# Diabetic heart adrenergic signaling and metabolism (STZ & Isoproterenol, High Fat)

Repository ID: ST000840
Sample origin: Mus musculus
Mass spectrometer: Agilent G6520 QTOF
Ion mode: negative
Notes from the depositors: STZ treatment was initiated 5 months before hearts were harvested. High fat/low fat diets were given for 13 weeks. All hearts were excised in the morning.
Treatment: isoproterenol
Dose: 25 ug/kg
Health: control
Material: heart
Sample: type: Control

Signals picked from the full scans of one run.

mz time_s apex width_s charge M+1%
834.519 1978 8.9e2 9 - -
863.535 1979 1.8e3 61 - -
682.566 1980 1.0e3 10 - -
654.532 1980 1.0e3 54 - -
780.514 1980 9.2e2 15 - -
898.575 1980 8.2e2 24 - -
872.560 1981 3.7e3 136 1 37
732.486 1981 8.9e2 13 - -
479.163 1981 8.5e2 4 1 37
636.189 1981 8.0e2 79 - -
807.470 1981 7.9e2 19 - -
711.915 1982 8.3e2 118 - -
232.914 1985 8.4e2 17 - -
862.535 1986 8.7e2 47 - -
758.519 1988 1.3e3 15 - -
703.472 1989 8.4e2 124 - -
701.475 1991 1.7e3 148 - -
198.946 1992 9.5e2 7 - -
282.241 1992 7.7e2 31 - -
232.992 1993 9.8e2 28 - -
841.537 1995 9.0e2 18 - -
422.213 1995 7.9e2 39 - -
247.035 1996 1.2e3 35 - -
802.534 1997 9.3e2 20 - -
898.572 1997 8.9e2 10 - -
275.094 1997 8.6e2 54 - -
745.464 1999 7.7e2 6 - -
654.531 2000 1.2e3 19 - -
465.113 2001 1.0e3 17 - -
834.512 2001 9.8e2 8 - -
248.961 2003 1.2e3 41 - -
259.907 2003 8.2e2 26 - -
863.535 2004 1.8e3 57 - -
754.506 2004 1.3e3 29 - -
391.272 2004 8.6e2 56 - -
864.543 2005 1.7e3 111 - -
913.551 2005 1.3e3 63 1 55
247.037 2006 1.1e3 6 - -
834.529 2006 8.9e2 7 - -
824.530 2007 8.6e2 65 - -
804.540 2007 8.1e2 19 - -
867.537 2008 1.1e3 45 - -
714.493 2008 1.0e3 10 - -
849.574 2008 8.6e2 14 - -
768.517 2009 7.9e2 53 - -
841.520 2010 9.0e2 25 - -
802.543 2010 8.8e2 14 - -
889.549 2011 1.1e3 39 - -
289.047 2011 9.6e2 54 - -
753.495 2011 9.1e2 21 - -
834.518 2011 8.8e2 8 - -
208.924 2011 7.7e2 10 - -
788.513 2012 9.0e2 32 - -
721.455 2013 1.4e3 70 - -
785.559 2014 1.6e3 76 - -
840.521 2014 1.6e3 45 - -
465.108 2014 1.1e3 22 - -
652.558 2014 8.4e2 46 - -
770.539 2015 1.6e3 86 1 50
658.545 2015 9.2e2 90 - -
316.864 2015 7.6e2 20 - -
780.524 2016 1.0e3 28 - -
592.341 2017 8.2e2 66 - -
880.554 2018 9.7e2 31 - -
834.506 2019 1.0e3 9 - -
866.536 2020 2.1e3 79 - -
285.086 2021 1.2e3 46 - -
714.493 2023 8.4e2 7 - -
779.538 2024 1.0e3 52 - -
878.555 2024 1.0e3 14 - -
873.596 2024 8.7e2 36 - -
654.529 2025 1.9e3 11 - -
700.489 2025 1.2e3 18 - -
670.566 2026 1.2e3 11 - -
842.524 2027 1.1e3 56 - -
758.493 2027 1.0e3 35 - -
823.538 2028 2.4e3 75 - -
754.516 2028 1.3e3 66 - -
865.549 2028 1.1e3 44 - -
684.576 2028 1.0e3 9 - -
198.944 2028 1.0e3 66 - -
282.239 2029 1.1e3 67 - -
233.032 2029 1.0e3 9 - -
784.555 2032 3.2e3 74 - -
889.551 2032 1.1e3 51 1 64
849.572 2032 9.4e2 50 - -
728.517 2033 8.1e2 19 - -
812.507 2033 7.9e2 7 - -
880.560 2033 7.7e2 24 - -
652.563 2034 1.0e3 10 - -
465.116 2034 8.9e2 8 - -
232.990 2035 9.3e2 54 - -
654.515 2036 2.1e3 7 - -
804.548 2036 1.4e3 31 1 78
232.912 2036 8.6e2 58 - -
422.213 2036 8.2e2 41 - -
808.539 2037 7.7e2 13 - -
883.555 2038 1.1e3 26 - -
136.884 2038 9.0e2 33 - -
909.577 2039 1.2e3 65 1 42
907.596 2039 1.0e3 58 - -
289.050 2039 9.3e2 7 - -
233.035 2041 9.7e2 9 - -
752.506 2042 1.7e3 59 - -
285.090 2042 1.0e3 27 - -
884.549 2042 8.4e2 36 - -
878.545 2042 7.9e2 11 - -
834.516 2043 1.0e3 33 - -
271.088 2044 1.0e3 27 - -
906.592 2045 1.5e3 65 - -
753.504 2045 1.0e3 38 - -
325.018 2045 8.2e2 41 - -
367.229 2045 8.0e2 30 - -
249.025 2045 7.8e2 37 - -
724.505 2048 1.5e3 9 - -
780.536 2048 1.3e3 39 - -
655.526 2049 1.3e3 7 - -
883.556 2049 1.1e3 47 - -
700.496 2050 1.3e3 28 - -
834.529 2050 9.2e2 29 - -
908.576 2052 2.2e3 61 - -
676.497 2053 1.4e3 62 - -
257.913 2053 8.3e2 28 - -
812.511 2053 7.8e2 26 - -
802.556 2054 1.1e3 71 - -
677.510 2054 8.4e2 8 - -
882.552 2057 1.7e3 77 - -
672.470 2058 8.4e2 21 - -
280.974 2058 7.7e2 15 - -
672.559 2060 7.6e2 36 - -
873.609 2061 9.3e2 13 - -
289.047 2064 9.6e2 49 - -
247.035 2065 1.4e3 55 - -
285.088 2065 1.1e3 15 - -
120.032 2068 8.4e2 49 - -
465.108 2068 8.3e2 12 - -
806.549 2071 1.1e3 14 - -
592.847 2071 8.7e2 17 2 89
676.486 2072 1.4e3 20 - -
845.594 2073 1.9e3 11 - -
677.480 2073 8.5e2 8 - -
265.136 2076 7.9e2 36 - -
289.050 2077 8.3e2 8 - -
325.019 2078 9.4e2 29 - -
848.526 2079 1.5e3 8 - -
258.908 2081 2.3e3 10 - -
845.603 2082 1.1e3 12 - -
232.992 2082 9.1e2 32 - -
658.553 2082 9.0e2 8 - -
871.588 2084 1.3e3 35 - -
871.577 2086 1.5e3 14 - -
672.562 2092 8.6e2 9 - -
817.549 2093 7.9e2 10 - -
675.486 2096 3.6e3 82 - -
